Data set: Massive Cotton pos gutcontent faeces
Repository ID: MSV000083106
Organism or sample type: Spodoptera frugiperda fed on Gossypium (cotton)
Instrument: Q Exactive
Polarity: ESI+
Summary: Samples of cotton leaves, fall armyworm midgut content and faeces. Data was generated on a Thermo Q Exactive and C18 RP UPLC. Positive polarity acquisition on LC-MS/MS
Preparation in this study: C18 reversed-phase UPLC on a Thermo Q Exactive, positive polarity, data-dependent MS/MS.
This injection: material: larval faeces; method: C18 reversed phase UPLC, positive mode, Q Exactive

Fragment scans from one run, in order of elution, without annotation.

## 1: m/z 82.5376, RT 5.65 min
71.030	100
55.055	53
62.024	39
53.003	34
53.998	5
56.050	3

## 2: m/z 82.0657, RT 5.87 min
71.030	100
53.003	44
62.024	23
80.035	8
53.998	7
82.066	7

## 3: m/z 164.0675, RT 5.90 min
122.020	100
100.025	31
133.084	18
82.014	15
118.035	10
104.009	6
131.069	6
141.051	5
164.071	5

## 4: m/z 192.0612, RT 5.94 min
128.019	100
150.014	48
99.004	40
110.009	31
126.999	17
132.004	15
169.035	14
100.025	12
146.030	9
123.965	8

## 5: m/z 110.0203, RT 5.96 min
87.005	100
77.999	75

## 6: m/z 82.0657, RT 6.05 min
71.030	100
62.025	35
53.003	20
82.066	6
54.030	4

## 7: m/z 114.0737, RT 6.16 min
91.058	100
73.047	89
72.938	27
90.948	9
71.030	7
91.001	4

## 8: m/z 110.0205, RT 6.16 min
87.005	100
77.999	84

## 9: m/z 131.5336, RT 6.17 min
88.005	100
122.020	59
99.004	28
79.019	16
97.010	11
115.964	9
107.951	7
80.993	7
91.058	7

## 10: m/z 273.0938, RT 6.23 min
273.094	100
249.926	23
221.931	11
254.948	7
226.954	7
222.939	7
204.928	7
188.973	5
97.936	5

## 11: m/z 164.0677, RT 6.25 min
100.025	100
82.014	49
118.035	30
133.084	22
122.020	13
164.071	13
131.069	9
123.041	8
141.051	8
107.069	6

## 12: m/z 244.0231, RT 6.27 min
179.981	100
197.992	63
128.951	28
130.967	17
202.997	17
82.014	15
148.977	13
133.975	9
100.025	9
174.976	8

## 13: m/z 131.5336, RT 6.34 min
88.005	100
122.020	54
99.004	26
97.010	12
79.000	12
115.964	11
79.018	11
80.993	6
108.988	5
50.934	4

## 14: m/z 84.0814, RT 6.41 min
84.081	100
56.050	58
53.003	43
51.070	29

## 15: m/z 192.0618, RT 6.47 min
128.020	100
110.009	30
169.035	14
146.030	10
123.965	9
168.940	6
148.977	6
82.014	5
100.025	5
68.983	5

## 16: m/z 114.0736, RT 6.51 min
91.058	100
73.047	91
72.938	16
71.030	7
114.074	5
91.001	4

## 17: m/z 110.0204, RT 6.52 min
87.005	100
77.999	73

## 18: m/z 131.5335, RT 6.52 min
88.005	100
122.019	49
99.004	19
79.000	15
115.964	10
104.009	10
79.019	8
97.010	8
73.048	7
93.037	5

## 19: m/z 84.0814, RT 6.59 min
84.082	100
56.050	38
57.956	21
65.018	20
77.007	19

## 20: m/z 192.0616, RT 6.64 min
128.020	100
110.009	34
146.060	12
169.035	12
146.030	11
123.965	8
100.025	6
151.035	6
82.014	6
168.940	6

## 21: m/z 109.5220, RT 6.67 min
87.005	100
77.999	74
86.007	4

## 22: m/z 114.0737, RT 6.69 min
91.058	100
73.047	95
72.938	12
91.001	7
71.030	5
90.948	5

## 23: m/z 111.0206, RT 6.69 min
88.005	100
79.000	20
97.010	13
79.019	9
56.965	6
60.045	4

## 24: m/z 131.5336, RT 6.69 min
88.005	100
122.019	35
97.010	15
99.004	15
79.018	11
73.047	10
115.964	10
79.000	6
110.850	4
91.058	4

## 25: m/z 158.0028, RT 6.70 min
125.003	100
106.992	71
97.008	16
78.998	10
115.964	4
158.003	4
116.967	3

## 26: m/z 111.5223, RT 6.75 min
88.005	100
89.003	77
79.000	16
97.010	13
79.997	11
98.008	10
79.018	8
56.966	6

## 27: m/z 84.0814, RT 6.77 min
84.081	100
56.050	49
51.956	20

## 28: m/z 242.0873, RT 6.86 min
105.004	100
201.061	87
86.993	53
219.071	30
159.969	19
68.983	15
123.014	12
183.051	11
122.019	9
177.980	7

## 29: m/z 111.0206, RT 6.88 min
88.005	100
79.000	14
97.010	13
79.018	7
56.966	5
60.045	3

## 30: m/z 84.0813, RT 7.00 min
84.081	100
56.050	61
51.941	18

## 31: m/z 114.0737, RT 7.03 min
73.047	100
91.058	88
72.938	6
71.030	5
91.001	3

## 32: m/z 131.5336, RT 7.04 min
88.005	100
122.019	30
97.010	15
99.004	13
79.018	11
115.964	11
79.000	10
91.058	6
104.009	5
73.047	4

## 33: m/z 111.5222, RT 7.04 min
88.005	100
89.003	55
79.000	14
97.010	12
79.997	10
79.019	8
98.008	7
56.965	6
60.045	4
70.013	3

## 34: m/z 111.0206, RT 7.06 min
88.005	100
79.000	19
97.010	13
79.019	6
56.965	5
60.045	3

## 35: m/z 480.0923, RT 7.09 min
275.993	100
318.039	20
215.972	18
173.961	17
169.966	10
199.976	8
227.972	6
187.097	6
209.961	6
233.982	5

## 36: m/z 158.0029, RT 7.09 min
125.003	100
106.992	69
83.050	19
97.008	17
78.998	11
158.003	6
116.968	5
95.086	4
55.055	4
116.977	3

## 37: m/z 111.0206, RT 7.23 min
88.005	100
79.000	14
97.010	11
79.019	7
56.966	4
60.045	3

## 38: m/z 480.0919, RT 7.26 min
275.993	100
360.050	68
199.977	21
215.971	17
173.961	15
257.982	14
302.045	13
318.040	11
185.961	11
169.966	10

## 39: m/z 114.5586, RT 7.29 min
73.047	100
91.058	96
71.030	15
92.057	14
74.047	12
69.071	10
92.061	7
62.024	7
74.051	5

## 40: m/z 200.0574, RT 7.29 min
128.951	100
158.961	48
135.945	31
114.972	19
146.961	15
117.935	12
88.969	11
55.935	9
176.972	9
107.951	7

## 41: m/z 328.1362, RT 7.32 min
287.110	100
263.905	42
160.954	14
197.961	11
217.871	7
183.946	6
286.920	5
281.916	5
282.018	5
245.894	5

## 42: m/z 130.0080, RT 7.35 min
97.008	100
120.024	36
78.998	35
130.008	10
74.097	9
102.013	5
85.008	5
121.990	4
105.042	3

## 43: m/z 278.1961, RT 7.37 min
213.923	100
231.933	24
183.912	20
236.939	20
169.933	9
195.912	8
201.923	6
55.935	6
254.948	4
203.939	3

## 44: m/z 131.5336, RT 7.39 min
88.005	100
122.019	33
79.000	15
97.010	13
99.004	12
115.964	11
79.019	9
91.058	9
73.047	8
111.021	4

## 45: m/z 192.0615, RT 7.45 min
128.019	100
110.009	27
146.060	18
146.030	14
169.035	9
151.035	8
82.014	7
100.025	7
123.965	7
168.940	6

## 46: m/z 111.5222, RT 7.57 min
88.005	100
89.003	69
79.000	19
79.997	14
97.010	11
98.008	7
56.965	6
79.018	5
60.045	3

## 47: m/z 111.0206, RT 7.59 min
88.005	100
79.000	19
97.010	15
79.018	4
56.966	4

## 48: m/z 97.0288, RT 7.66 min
97.029	100
69.034	9
69.045	8
69.071	6
50.995	3

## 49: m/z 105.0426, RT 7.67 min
95.050	100
105.045	36
53.039	32
77.039	27
97.057	6

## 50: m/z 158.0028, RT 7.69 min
125.003	100
106.992	80
97.008	19
78.998	11
115.964	5
148.018	5
116.968	4
158.003	4

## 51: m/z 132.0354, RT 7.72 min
88.005	100
89.002	72
122.019	41
99.004	18
79.019	16
97.010	14
73.047	12
91.058	12
115.964	10
98.008	9

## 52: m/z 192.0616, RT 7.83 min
128.019	100
110.009	31
146.030	16
151.035	11
169.035	10
100.025	7
82.014	7
123.965	6
143.019	6
86.993	5

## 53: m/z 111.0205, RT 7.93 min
88.005	100
97.010	15
79.000	10
79.019	5
56.965	4
60.045	3

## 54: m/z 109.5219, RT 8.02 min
87.005	100
77.999	70

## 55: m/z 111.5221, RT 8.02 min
88.005	100
89.003	66
79.000	17
97.010	14
79.997	14
98.008	9
79.018	7
56.966	5
60.045	4
80.035	3

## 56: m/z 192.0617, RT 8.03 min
128.020	100
110.009	33
146.030	12
100.025	8
169.035	8
82.014	8
123.965	7
151.035	7
86.993	4
96.996	4

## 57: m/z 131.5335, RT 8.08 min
88.005	100
122.019	26
97.010	20
115.964	15
79.000	13
79.018	10
91.058	10
99.004	7
73.047	7
111.021	6

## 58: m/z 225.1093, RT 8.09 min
225.110	100
71.086	10
101.950	8
201.973	7
201.993	6
160.987	5
178.977	5
95.086	5
99.081	5
95.969	5

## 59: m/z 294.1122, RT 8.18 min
248.080	100
230.070	99
186.080	38
204.091	27
212.059	15
253.086	11
168.070	8
271.097	4
266.091	4
71.086	4

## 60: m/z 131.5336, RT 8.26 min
88.005	100
122.019	21
97.010	19
79.018	14
79.000	13
115.964	9
111.021	7
91.058	7
99.004	6
100.014	3

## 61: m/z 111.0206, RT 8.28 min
88.005	100
79.000	18
97.010	14
79.019	5
56.965	3

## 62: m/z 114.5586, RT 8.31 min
91.058	100
73.047	85
71.030	25
92.057	14
74.047	9
92.061	9
74.051	9
69.071	7
62.025	6
91.001	3

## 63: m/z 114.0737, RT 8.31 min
73.047	100
91.058	89
71.030	10
114.074	6
91.001	4
72.938	4

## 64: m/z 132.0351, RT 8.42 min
88.005	100
89.003	71
122.020	48
99.004	17
79.000	16
97.010	14
79.997	13
115.964	11
117.960	10
100.015	9

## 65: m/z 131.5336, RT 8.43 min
88.005	100
122.020	19
97.010	14
79.000	14
115.964	10
79.019	7
99.004	7
91.058	4
111.021	3

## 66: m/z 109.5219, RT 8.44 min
87.005	100
77.999	84

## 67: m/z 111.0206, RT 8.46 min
88.005	100
79.000	19
97.010	14
79.018	4
56.966	3
60.045	3

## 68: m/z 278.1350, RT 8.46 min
213.923	100
231.933	25
183.912	21
236.939	20
169.933	9
195.912	7
55.935	7
201.923	6
254.949	4
203.938	4

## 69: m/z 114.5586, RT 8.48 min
91.058	100
73.047	95
71.030	51
62.024	21
69.070	14
92.057	12
74.047	10
92.061	10
91.001	9
74.051	6

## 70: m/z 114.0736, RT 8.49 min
91.058	100
73.047	82
71.030	16
114.074	6
72.938	6
91.001	6
62.024	5
81.996	3

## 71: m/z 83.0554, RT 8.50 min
56.050	100
56.494	33
53.924	28
51.506	26

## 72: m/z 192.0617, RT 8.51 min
128.020	100
110.009	31
146.030	13
151.035	10
82.014	8
169.035	8
100.025	8
123.965	6
168.940	6
68.983	4

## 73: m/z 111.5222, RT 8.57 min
88.005	100
89.003	57
79.000	18
79.997	16
97.010	12
98.008	6
79.018	5
56.965	4

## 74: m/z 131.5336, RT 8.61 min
88.005	100
97.010	17
122.020	13
115.965	12
79.000	9
79.018	8
99.004	6
111.020	3

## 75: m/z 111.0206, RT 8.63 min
88.005	100
79.000	19
97.010	12
79.019	6
60.045	3
56.966	3

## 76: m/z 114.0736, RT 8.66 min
91.058	100
73.047	74
71.030	48
91.001	29
72.938	24
62.025	20
81.996	9
79.055	7
100.006	4
64.075	3

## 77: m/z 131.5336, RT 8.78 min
88.005	100
97.010	17
79.000	16
122.020	15
115.964	9
99.004	7
79.018	7
111.020	4
116.972	3

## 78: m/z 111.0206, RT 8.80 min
88.005	100
79.000	21
97.010	12
79.019	4
56.966	3

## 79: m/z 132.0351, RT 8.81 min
88.005	100
89.003	78
122.019	39
88.024	15
115.964	15
97.010	15
99.004	13
98.008	12
78.999	11
79.997	11

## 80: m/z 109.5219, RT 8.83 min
87.005	100
77.999	85
77.002	4
86.007	3
74.998	3

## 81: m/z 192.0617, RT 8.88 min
128.020	100
110.009	32
146.030	11
151.036	10
100.025	9
169.035	8
82.014	8
134.105	8
123.965	5
96.996	4

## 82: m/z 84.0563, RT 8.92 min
84.056	100
56.050	26
63.888	4

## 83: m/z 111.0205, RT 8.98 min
88.005	100
79.000	24
97.010	9
79.019	7
56.965	3

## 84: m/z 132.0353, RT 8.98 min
88.005	100
89.003	77
122.019	32
79.000	21
97.010	18
99.004	17
115.964	14
98.008	11
79.997	11
79.018	10

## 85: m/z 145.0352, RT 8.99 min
122.020	100
121.966	30
104.009	8
145.035	7
103.956	4

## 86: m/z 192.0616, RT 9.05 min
128.020	100
110.009	33
100.025	9
146.030	8
151.035	8
123.965	8
169.035	7
82.014	7
168.940	3

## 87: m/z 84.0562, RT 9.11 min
84.056	100
56.050	24
66.091	5
51.909	5

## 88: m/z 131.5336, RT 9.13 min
88.005	100
97.010	17
79.000	14
115.964	11
122.019	9
79.018	7
111.020	5
116.972	4

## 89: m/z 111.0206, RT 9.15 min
88.005	100
79.000	21
97.010	10
79.019	5

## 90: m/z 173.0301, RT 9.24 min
150.014	100
122.020	39
132.004	36
173.030	8
104.009	6
99.004	4
148.977	3

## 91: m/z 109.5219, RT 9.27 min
87.005	100
77.999	74
86.007	4
77.002	3

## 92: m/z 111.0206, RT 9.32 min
88.005	100
79.000	25
97.010	10
79.018	4

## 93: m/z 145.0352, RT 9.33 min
122.020	100
121.966	33
145.035	8
62.930	6
104.009	5
103.956	4
117.070	3
97.008	3

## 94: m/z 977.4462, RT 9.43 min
977.456	100
653.351	63
651.335	24
363.089	7
201.037	4
669.347	3
491.298	3
635.341	2
489.277	2
347.095	2

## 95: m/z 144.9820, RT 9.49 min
122.019	100
121.966	34
104.009	7
103.956	5
62.930	4
60.987	3

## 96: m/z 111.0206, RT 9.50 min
88.005	100
79.000	21
97.010	9
79.019	5

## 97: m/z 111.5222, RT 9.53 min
88.005	100
89.003	71
79.000	23
79.997	16
98.008	8
97.010	7
79.019	4

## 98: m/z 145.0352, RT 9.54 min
122.020	100
121.966	34
145.035	6
104.009	5
62.930	5
103.956	5

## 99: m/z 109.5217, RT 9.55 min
87.005	100
77.999	77
86.007	4
89.009	4
67.055	4

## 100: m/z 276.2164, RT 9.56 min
211.927	100
252.873	37
208.883	34
226.894	31
234.943	18
229.938	17
181.916	16
190.872	13
218.841	10
199.927	10
